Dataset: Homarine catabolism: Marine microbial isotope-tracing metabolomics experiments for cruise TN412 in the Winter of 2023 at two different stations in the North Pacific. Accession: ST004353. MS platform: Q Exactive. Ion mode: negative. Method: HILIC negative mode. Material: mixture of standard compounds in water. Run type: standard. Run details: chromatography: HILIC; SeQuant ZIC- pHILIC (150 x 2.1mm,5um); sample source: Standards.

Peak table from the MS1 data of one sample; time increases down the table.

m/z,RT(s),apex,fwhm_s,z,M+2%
96.008,947,3.9e4,8,-,-
138.940,947,3.1e4,8,-,-
145.123,947,3.0e4,9,-,-
120.056,948,1.2e5,24,-,-
254.932,948,4.0e4,9,-,-
266.929,948,3.3e4,13,-,-
328.925,949,1.7e5,89,-,-
118.941,949,1.4e5,20,-,-
166.957,949,7.7e4,32,-,-
169.098,949,5.1e4,44,-,-
211.279,949,5.0e4,30,-,-
175.062,949,4.0e4,9,-,-
292.916,949,2.7e4,7,-,-
314.886,950,8.7e4,23,-,-
276.901,950,5.9e4,22,-,-
180.958,951,8.4e4,34,-,-
143.071,951,3.9e4,6,-,-
99.019,951,3.9e4,19,-,-
133.013,951,3.7e4,8,-,-
140.965,952,6.8e4,60,-,-
61.036,953,7.9e4,25,-,-
228.070,953,5.2e4,8,-,-
337.906,953,4.1e4,18,-,-
186.933,953,3.6e4,17,-,-
92.024,954,1.4e5,16,-,-
122.035,954,9.2e4,4,-,-
61.004,954,7.5e4,15,-,-
111.055,954,6.1e4,16,-,-
82.029,955,1.1e5,13,-,-
152.983,956,4.9e4,38,-,-
246.930,956,4.3e4,20,-,-
102.055,956,3.8e4,13,-,-
120.971,957,2.0e5,28,-,-
74.993,957,1.1e5,29,-,-
376.861,957,4.5e4,22,-,-
114.935,957,3.6e4,9,-,-
61.027,958,8.6e4,12,-,-
96.056,958,2.6e4,9,-,-
109.941,959,5.0e4,103,-,-
136.051,960,1.2e5,10,-,-
138.066,960,7.2e4,9,-,-
93.008,960,5.3e4,4,-,-
190.942,960,4.5e4,9,-,-
90.009,962,4.8e4,4,-,-
121.040,962,4.4e4,6,-,-
159.067,962,4.3e4,6,-,-
145.051,962,1.4e5,8,-,-
105.045,962,1.1e5,7,-,-
118.040,962,1.1e5,9,-,-
163.062,962,9.2e4,7,-,-
150.067,962,8.2e4,36,-,-
157.051,962,7.9e4,4,-,-
107.024,962,7.3e4,10,-,-
110.035,962,6.5e4,16,-,-
147.067,962,3.9e4,7,-,-
162.067,962,3.6e4,8,-,-
110.939,963,5.2e4,43,-,-
157.011,963,4.3e4,9,-,-
171.102,964,3.9e4,10,-,-
204.913,964,3.2e4,5,-,-
114.935,965,3.6e4,8,-,-
165.040,965,3.4e4,10,-,-
213.001,966,1.1e5,11,-,-
254.971,967,6.1e4,11,-,-
111.008,968,1.5e5,9,-,-
123.901,968,2.4e4,7,-,-
232.988,969,1.0e5,14,-,-
154.998,969,2.9e4,7,-,-
61.027,970,8.6e4,26,-,-
165.019,970,3.3e4,11,-,-
224.930,970,3.2e4,8,-,-
234.983,971,5.2e4,12,-,-
80.011,971,4.6e4,10,-,-
266.929,972,3.4e4,5,-,-
148.961,972,2.7e4,8,-,-
235.121,973,4.4e4,22,-,-
141.000,974,1.3e5,25,-,-
212.132,974,7.1e4,38,-,-
160.892,974,5.5e4,17,-,-
186.933,974,4.1e4,10,-,-
164.895,974,3.8e4,7,-,-
115.003,974,3.6e4,11,-,-
237.871,975,7.6e4,17,-,-
148.112,975,5.2e4,48,-,-
112.998,975,4.2e4,14,-,-
240.871,976,1.1e5,20,-,-
238.870,976,7.8e4,13,-,-
234.872,977,8.7e4,9,-,-
159.893,977,6.3e4,13,-,-
156.894,977,6.3e4,14,-,-
239.871,977,5.5e4,10,-,-
158.892,977,4.5e4,9,-,-
161.893,977,3.7e4,9,-,-
99.044,977,3.2e4,21,-,-
162.893,978,9.8e4,13,-,-
61.004,978,6.8e4,25,-,-
72.008,978,5.1e4,8,-,-
212.876,978,4.4e4,34,-,-
158.934,978,3.5e4,10,-,-
87.019,978,3.3e4,9,-,-
